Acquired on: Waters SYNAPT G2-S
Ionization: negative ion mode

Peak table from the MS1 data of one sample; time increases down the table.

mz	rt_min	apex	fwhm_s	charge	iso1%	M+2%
384.876	0.12	2.0e2	19	-	-	-
164.935	0.14	8.9e1	8	-	-	-
392.778	0.16	6.6e1	7	-	-	-
182.908	0.17	1.6e2	7	-	-	-
264.870	0.19	1.8e2	11	-	-	-
352.851	0.19	1.7e2	30	-	-	-
446.845	0.19	8.8e1	5	-	-	-
291.864	0.22	1.5e2	19	-	-	-
260.875	0.24	3.1e2	15	-	-	-
160.893	0.24	1.6e2	13	-	-	-
341.845	0.25	9.5e1	11	-	-	-
167.919	0.27	1.6e2	9	-	-	-
166.910	0.27	1.5e2	18	-	-	-
390.828	0.27	1.5e2	13	-	-	-
163.942	0.27	1.4e2	16	-	-	-
309.872	0.27	1.2e2	6	-	-	-
289.883	0.29	2.5e2	11	-	-	-
156.895	0.29	1.1e2	9	-	-	-
381.833	0.29	1.0e2	9	-	-	-
238.869	0.31	1.1e2	5	-	-	-
241.882	0.32	3.1e2	19	-	-	-
275.852	0.32	1.2e2	21	-	-	-
359.870	0.32	9.7e1	8	-	-	-
378.855	0.32	8.5e1	9	-	-	-
316.890	0.34	1.6e2	10	-	-	-
182.909	0.34	1.3e2	5	-	-	-
211.908	0.36	1.7e2	11	-	-	-
159.894	0.36	1.6e2	31	-	-	-
309.868	0.36	1.5e2	7	-	-	-
446.843	0.37	1.2e2	7	-	-	-
339.865	0.40	1.1e2	9	-	-	-
143.936	0.40	9.5e1	12	-	-	-
151.923	0.44	2.6e2	22	-	-	-
289.888	0.44	2.0e2	6	-	-	-
182.953	0.44	1.1e2	8	-	-	-
365.885	0.45	1.6e2	16	-	-	-
175.959	0.47	2.8e2	13	-	-	-
216.907	0.47	1.4e2	21	-	-	-
117.935	0.47	1.1e2	19	-	-	-
168.889	0.49	1.5e2	7	-	-	-
240.907	0.51	2.4e2	4	-	-	-
136.922	0.52	1.6e2	19	-	-	-
196.885	0.54	3.0e2	10	-	-	-
440.886	0.54	2.1e2	7	-	-	-
241.886	0.54	1.4e2	7	-	-	-
264.871	0.54	1.1e2	7	-	-	-
411.977	0.54	7.8e1	9	-	-	-
178.949	0.56	3.0e2	6	-	-	-
291.883	0.56	2.9e2	5	-	-	-
372.899	0.56	2.1e2	8	-	-	-
102.949	0.56	1.9e2	10	-	-	-
146.939	0.59	3.0e2	26	-	-	-
216.911	0.59	1.0e2	12	-	-	-
384.874	0.60	2.2e2	12	-	-	-
210.949	0.60	1.3e2	4	-	-	-
330.836	0.62	9.4e1	11	-	-	-
166.910	0.64	2.2e2	11	-	-	-
161.924	0.64	8.3e1	14	-	-	-
245.858	0.65	2.4e2	9	-	-	-
102.956	0.67	1.0e2	4	-	-	-
122.935	0.67	7.9e1	11	-	-	-
229.874	0.69	2.1e2	7	-	-	-
238.869	0.69	1.8e2	16	-	-	-
184.098	0.69	1.4e2	15	-	-	-
279.855	0.69	1.2e2	13	-	-	-
172.099	0.69	9.0e1	14	-	-	-
170.884	0.71	2.6e2	7	-	-	-
166.925	0.71	1.8e2	8	-	-	-
120.937	0.72	1.6e2	6	-	-	-
631.179	0.74	1.4e2	10	-	-	-
129.975	0.77	1.2e2	7	-	-	-
317.876	0.77	1.0e2	10	-	-	-
101.941	0.79	2.8e2	6	-	-	-
241.883	0.79	2.1e2	24	-	-	-
446.844	0.79	7.2e1	7	-	-	-
264.872	0.80	1.9e2	19	-	-	-
180.972	0.80	1.7e2	11	-	-	-
194.905	0.82	2.9e2	28	-	-	-
151.923	0.82	2.4e2	19	-	-	-
427.856	0.82	1.8e2	8	-	-	-
176.961	0.82	8.1e1	5	-	-	-
195.909	0.84	1.7e2	7	-	-	-
117.928	0.84	1.1e2	8	-	-	-
323.855	0.85	1.8e2	7	-	-	-
168.890	0.87	1.6e2	10	-	-	-
248.960	0.89	2.4e2	8	-	-	-
255.232	0.89	2.2e2	25	-	-	-
631.183	0.91	1.5e2	7	-	-	-
316.948	0.91	1.3e2	14	-	-	-
384.871	0.92	1.7e2	11	-	-	-
180.975	0.92	1.6e2	14	-	-	-
407.844	0.92	1.1e2	13	-	-	-
359.869	0.92	1.1e2	12	-	-	-
322.905	0.92	9.5e1	12	-	-	-
270.888	0.95	9.1e1	10	-	-	-
163.941	0.97	1.6e2	19	-	-	-
161.926	0.97	1.5e2	4	-	-	-
178.978	0.99	1.9e2	35	-	-	-
178.948	0.99	1.6e2	5	-	-	-
211.907	0.99	1.5e2	15	-	-	-
207.929	1.02	2.1e2	7	-	-	-
378.917	1.02	2.1e2	24	-	-	-
372.897	1.04	6.7e1	6	-	-	-
240.906	1.05	1.8e2	10	-	-	-
117.936	1.05	1.6e2	7	-	-	-
160.892	1.05	8.6e1	10	-	-	-
320.884	1.07	1.6e2	22	-	-	-
149.908	1.07	9.4e1	12	-	-	-
166.911	1.09	1.3e2	26	-	-	-
440.886	1.13	2.2e2	7	-	-	-
178.949	1.15	1.6e2	18	-	-	-
280.973	1.15	1.0e2	10	-	-	-
195.914	1.17	2.2e2	8	-	-	-
152.917	1.17	1.8e2	10	-	-	-
238.871	1.19	1.2e2	10	-	-	-
210.949	1.22	1.6e2	6	-	-	-
240.910	1.24	2.7e2	20	-	-	-
158.979	1.24	2.0e2	19	-	-	-
322.904	1.24	8.8e1	8	-	-	-
159.894	1.24	8.0e1	10	-	-	-
376.881	1.24	5.2e1	13	-	-	-
264.874	1.25	1.5e2	11	-	-	-
291.886	1.25	1.1e2	12	-	-	-
167.920	1.25	9.1e1	16	-	-	-
163.941	1.27	1.3e2	11	-	-	-
452.859	1.27	8.6e1	11	-	-	-
135.902	1.29	7.6e1	6	-	-	-
158.083	1.32	1.2e2	7	-	-	-
398.864	1.32	7.6e1	9	-	-	-
320.884	1.33	2.0e2	15	-	-	-
102.949	1.35	2.0e2	9	-	-	-
218.981	1.35	1.4e2	9	-	-	-
313.061	1.35	1.3e2	13	-	-	-
440.887	1.35	1.0e2	17	-	-	-
310.872	1.37	1.3e2	11	-	-	-
260.875	1.37	1.1e2	10	-	-	-
162.893	1.39	1.7e2	20	-	-	-
161.925	1.39	1.4e2	26	-	-	-
196.976	1.39	1.2e2	11	-	-	-
297.240	1.39	6.0e1	9	-	-	-
316.887	1.40	1.8e2	6	-	-	-
102.957	1.40	1.6e2	31	-	-	-
325.183	1.40	9.6e1	19	-	-	-
241.883	1.42	1.6e2	9	-	-	-
172.992	1.42	1.4e2	10	-	-	-
150.916	1.44	2.1e2	9	-	-	-
180.973	1.46	2.3e2	11	-	-	-
146.939	1.47	2.7e2	15	-	-	-
343.913	1.47	2.6e2	8	-	-	-
184.950	1.47	1.8e2	9	-	-	-
117.936	1.47	1.7e2	10	-	-	-
356.829	1.47	1.4e2	9	-	-	-
184.098	1.50	1.5e2	48	-	-	-
196.922	1.52	1.1e2	12	-	-	-
255.233	1.54	2.1e2	19	-	-	-
186.931	1.54	1.9e2	12	-	-	-
306.918	1.54	8.3e1	5	-	-	-
284.268	1.54	7.3e1	12	-	-	-
631.179	1.55	1.5e2	33	-	-	-
372.899	1.55	1.1e2	10	-	-	-
317.879	1.57	2.9e2	7	-	-	-
245.860	1.57	1.3e2	9	-	-	-
129.057	1.57	8.8e1	5	-	-	-
149.907	1.59	9.7e1	13	-	-	-
258.994	1.60	2.0e2	7	-	-	-
307.856	1.60	1.2e2	17	-	-	-
160.891	1.62	8.4e1	8	-	-	-
440.882	1.64	1.2e2	8	-	-	-
117.929	1.64	9.4e1	14	-	-	-
289.884	1.66	3.2e2	28	-	-	-
446.901	1.66	9.0e1	7	-	-	-
243.879	1.68	1.6e2	22	-	-	-
323.854	1.68	1.4e2	19	-	-	-
240.907	1.70	3.0e2	13	-	-	-
102.957	1.70	2.4e2	9	-	-	-
163.941	1.70	1.8e2	33	-	-	-
352.854	1.70	1.3e2	25	-	-	-
102.971	1.70	1.2e2	23	-	-	-
280.969	1.74	1.5e2	11	-	-	-
240.910	1.74	1.4e2	8	-	-	-
134.959	1.77	7.9e1	12	-	-	-
124.040	1.77	7.9e1	15	-	-	-
291.882	1.79	1.8e2	13	-	-	-
114.988	1.79	1.1e2	12	-	-	-
268.867	1.79	8.6e1	7	-	-	-
248.959	1.80	2.8e2	18	-	-	-
276.999	1.80	2.1e2	8	-	-	-
631.174	1.82	1.7e2	11	-	-	-
157.011	1.82	1.0e2	11	-	-	-
191.019	1.87	2.2e2	7	-	-	-
178.978	1.87	1.3e2	21	-	-	-
214.965	1.88	2.2e2	14	-	-	-
411.974	1.88	1.4e2	11	-	-	-
188.986	1.88	1.2e2	18	-	-	-
320.887	1.90	1.3e2	14	-	-	-
162.894	1.90	1.2e2	14	-	-	-
440.885	1.92	1.1e2	7	-	-	-
145.050	1.94	1.9e2	11	-	-	-
167.034	1.95	2.1e2	4	-	-	-
365.882	1.99	2.0e2	31	-	-	-
144.045	2.00	2.6e2	7	-	-	-
117.929	2.00	1.4e2	15	-	-	-
114.989	2.00	9.2e1	10	-	-	-
297.243	2.02	1.2e2	24	-	-	-
206.972	2.05	2.3e2	26	-	-	-
158.082	2.07	1.8e2	12	-	-	-
111.008	2.07	1.0e2	20	-	-	-
158.978	2.07	9.0e1	8	-	-	-
129.055	2.14	1.6e2	24	-	-	-
277.000	2.14	8.9e1	9	-	-	-
255.232	2.15	2.8e2	5	-	-	-
333.008	2.15	1.1e2	15	-	-	-
232.977	2.17	1.8e2	28	-	-	-
178.051	2.19	3.0e2	16	-	-	-
631.182	2.19	2.2e2	23	-	-	-
248.900	2.23	2.2e2	21	-	-	-
289.886	2.23	1.5e2	9	-	-	-
134.960	2.23	1.5e2	16	-	-	-
269.212	2.25	1.1e2	9	-	-	-
161.926	2.25	1.1e2	11	-	-	-
111.008	2.28	1.4e2	10	-	-	-
201.113	2.28	9.2e1	10	-	-	-
320.888	2.30	1.2e2	13	-	-	-
310.930	2.32	2.6e2	9	-	-	-
295.131	2.32	1.9e2	8	-	-	-
186.928	2.32	1.9e2	18	-	-	-
210.950	2.32	1.7e2	17	-	-	-
102.971	2.34	2.2e2	11	-	-	-
255.234	2.35	2.0e2	14	-	-	-
243.880	2.35	1.8e2	43	-	-	-
166.910	2.35	1.4e2	25	-	-	-
143.935	2.35	1.0e2	9	-	-	-
167.918	2.39	1.2e2	11	-	-	-
156.895	2.39	1.0e2	8	-	-	-
150.915	2.42	2.4e2	20	-	-	-
157.011	2.42	1.6e2	12	-	-	-
385.189	2.42	1.0e2	7	-	-	-
176.961	2.43	1.7e2	14	-	-	-
240.910	2.43	1.6e2	14	-	-	-
254.915	2.47	2.5e2	11	-	-	-
218.982	2.47	1.7e2	24	-	-	-
277.000	2.47	1.4e2	12	-	-	-
541.028	2.48	1.6e2	15	-	-	-
372.901	2.48	1.5e2	13	-	-	-
163.942	2.50	2.1e2	25	-	-	-
631.178	2.50	1.8e2	16	-	-	-
144.045	2.50	1.6e2	12	-	-	-
289.936	2.50	9.4e1	14	-	-	-
111.009	2.52	1.1e2	18	-	-	-
206.973	2.54	2.2e2	30	-	-	-
158.083	2.55	1.6e2	14	-	-	-
158.979	2.55	1.1e2	14	-	-	-
411.969	2.57	1.9e2	11	-	-	-
316.945	2.57	1.7e2	16	-	-	-
129.055	2.57	1.5e2	8	-	-	-
352.851	2.57	1.3e2	11	-	-	-
178.949	2.60	2.3e2	24	-	-	-
291.882	2.60	2.2e2	32	-	-	-
248.901	2.60	2.1e2	8	-	-	-
118.966	2.60	1.3e2	10	-	-	-
178.978	2.62	1.9e2	7	-	-	-
186.930	2.62	1.7e2	9	-	-	-
243.880	2.62	1.7e2	7	-	-	-
143.936	2.63	1.3e2	27	-	-	-
365.883	2.65	1.4e2	27	-	-	-
191.019	2.65	1.3e2	9	-	-	-
248.899	2.67	2.3e2	24	-	-	-
289.884	2.68	2.5e2	25	-	-	-
200.881	2.68	1.5e2	10	-	-	-
317.879	2.70	1.5e2	9	-	-	-
114.988	2.70	1.3e2	8	-	-	-
172.991	2.70	1.1e2	7	-	-	-
120.938	2.72	9.9e1	8	-	-	-
195.063	2.75	3.2e2	5	-	-	-
339.074	2.75	1.6e2	8	-	-	-
210.951	2.75	1.6e2	7	-	-	-
440.887	2.78	1.5e2	14	-	-	-
163.940	2.78	1.2e2	10	-	-	-
394.886	2.80	1.2e2	8	-	-	-
117.928	2.82	1.4e2	11	-	-	-
313.062	2.82	1.3e2	8	-	-	-
172.099	2.83	2.2e2	10	-	-	-
211.908	2.83	1.2e2	21	-	-	-
320.884	2.87	1.9e2	16	-	-	-
134.048	2.88	3.0e2	15	-	-	-
163.941	2.90	1.4e2	5	-	-	-
159.894	2.90	9.6e1	6	-	-	-
352.854	2.92	1.7e2	15	-	-	-
316.946	2.94	2.3e2	7	-	-	-
129.056	2.94	1.7e2	9	-	-	-
212.003	2.94	8.2e1	5	-	-	-
180.974	2.96	2.0e2	13	-	-	-
135.045	2.96	1.1e2	10	-	-	-
191.019	2.98	1.5e2	10	-	-	-
144.046	3.03	1.6e2	22	-	-	-
200.881	3.03	1.1e2	14	-	-	-
320.885	3.07	2.0e2	20	-	-	-
178.978	3.07	1.6e2	17	-	-	-
200.985	3.12	1.9e2	14	-	-	-
194.905	3.15	2.9e2	17	-	-	-
167.919	3.15	2.5e2	9	-	-	-
359.868	3.15	1.6e2	12	-	-	-
176.960	3.15	1.5e2	12	-	-	-
180.912	3.18	3.1e2	7	-	-	-
117.928	3.18	1.4e2	13	-	-	-
197.043	3.20	9.1e1	13	-	-	-
104.954	3.20	9.0e1	11	-	-	-
378.917	3.22	3.2e2	14	-	-	-
157.087	3.22	1.4e2	7	-	-	-
121.029	3.23	2.6e2	9	-	-	-
440.890	3.23	1.6e2	8	-	-	-
339.868	3.23	9.5e1	9	-	-	-
157.012	3.25	1.8e2	9	-	-	-
248.900	3.27	2.3e2	13	-	-	-
163.941	3.28	2.3e2	20	-	-	-
254.920	3.28	1.2e2	9	-	-	-
240.907	3.30	2.7e2	7	-	-	-
291.883	3.30	2.1e2	11	-	-	-
101.942	3.33	3.1e2	8	-	-	-
365.886	3.33	1.8e2	9	-	-	-
102.948	3.36	1.7e2	9	-	-	-
259.993	3.38	1.2e2	10	-	-	-
158.083	3.40	2.3e2	10	-	-	-
365.882	3.42	1.4e2	9	-	-	-
191.020	3.43	1.6e2	13	-	-	-
254.916	3.43	1.4e2	20	-	-	-
186.929	3.45	1.4e2	13	-	-	-
176.961	3.47	1.1e2	9	-	-	-
201.113	3.48	1.1e2	15	-	-	-
172.098	3.51	2.1e2	66	-	-	-
178.949	3.51	1.5e2	11	-	-	-
237.908	3.53	1.4e2	15	-	-	-
117.929	3.55	1.2e2	10	-	-	-
291.885	3.58	1.5e2	7	-	-	-
117.937	3.58	1.4e2	15	-	-	-
127.015	3.58	1.2e2	15	-	-	-
118.967	3.62	1.3e2	11	-	-	-
144.045	3.65	1.1e2	6	-	-	-
190.928	3.67	2.0e2	16	-	-	-
243.880	3.67	1.7e2	28	-	-	-
143.935	3.67	8.8e1	8	-	-	-
248.900	3.70	1.4e2	16	-	-	-
111.008	3.70	1.4e2	15	-	-	-
352.850	3.73	2.2e2	12	-	-	-
186.928	3.73	1.6e2	7	-	-	-
372.900	3.73	1.0e2	12	-	-	-
339.864	3.75	8.1e1	4	-	-	-
541.024	3.78	2.6e2	18	-	-	-
187.007	3.78	9.8e1	8	-	-	-
166.910	3.78	8.1e1	15	-	-	-
102.957	3.80	2.9e2	25	-	-	-
191.019	3.80	1.4e2	25	-	-	-
166.925	3.80	1.2e2	10	-	-	-
289.885	3.82	2.5e2	33	-	-	-
118.966	3.82	2.1e2	11	-	-	-
240.904	3.82	1.8e2	12	-	-	-
158.081	3.82	1.1e2	16	-	-	-
238.932	3.82	9.0e1	9	-	-	-
280.973	3.83	2.2e2	7	-	-	-
240.910	3.83	2.1e2	10	-	-	-
289.888	3.83	1.9e2	10	-	-	-
232.977	3.83	1.8e2	11	-	-	-
161.926	3.83	1.3e2	13	-	-	-
150.915	3.83	1.1e2	10	-	-	-
129.976	3.85	1.3e2	11	-	-	-
135.971	3.85	1.2e2	10	-	-	-
352.853	3.88	1.9e2	10	-	-	-
176.961	3.90	1.4e2	8	-	-	-
321.041	3.90	1.4e2	13	-	-	-
143.936	3.91	1.6e2	7	-	-	-
277.001	3.91	1.3e2	7	-	-	-
413.220	3.91	1.2e2	9	-	-	-
102.949	3.93	2.0e2	18	-	-	-
440.888	3.95	2.2e2	17	-	-	-
163.941	3.95	1.6e2	15	-	-	-
200.880	3.96	1.7e2	33	-	-	-
365.884	4.00	1.9e2	20	-	-	-
163.942	4.00	1.8e2	26	-	-	-
178.979	4.00	1.6e2	11	-	-	-
541.023	4.00	1.5e2	5	-	-	-
146.939	4.03	3.1e2	9	-	-	-
225.053	4.03	2.2e2	5	-	-	-
631.181	4.06	2.2e2	14	-	-	-
167.918	4.06	1.7e2	10	-	-	-
206.973	4.08	1.9e2	35	-	-	-
420.838	4.08	1.0e2	8	-	-	-
118.966	4.08	9.3e1	8	-	-	-
269.213	4.08	8.3e1	12	-	-	-
175.959	4.10	2.3e2	14	-	-	-
248.900	4.11	1.7e2	12	-	-	-
190.928	4.13	2.6e2	10	-	-	-
114.988	4.13	7.9e1	8	-	-	-
150.915	4.15	1.9e2	13	-	-	-
210.950	4.15	1.4e2	19	-	-	-
166.924	4.15	1.4e2	5	-	-	-
161.925	4.15	1.1e2	11	-	-	-
343.914	4.15	1.0e2	6	-	-	-
218.981	4.16	2.1e2	16	-	-	-
200.883	4.16	2.1e2	9	-	-	-
320.884	4.16	1.1e2	7	-	-	-
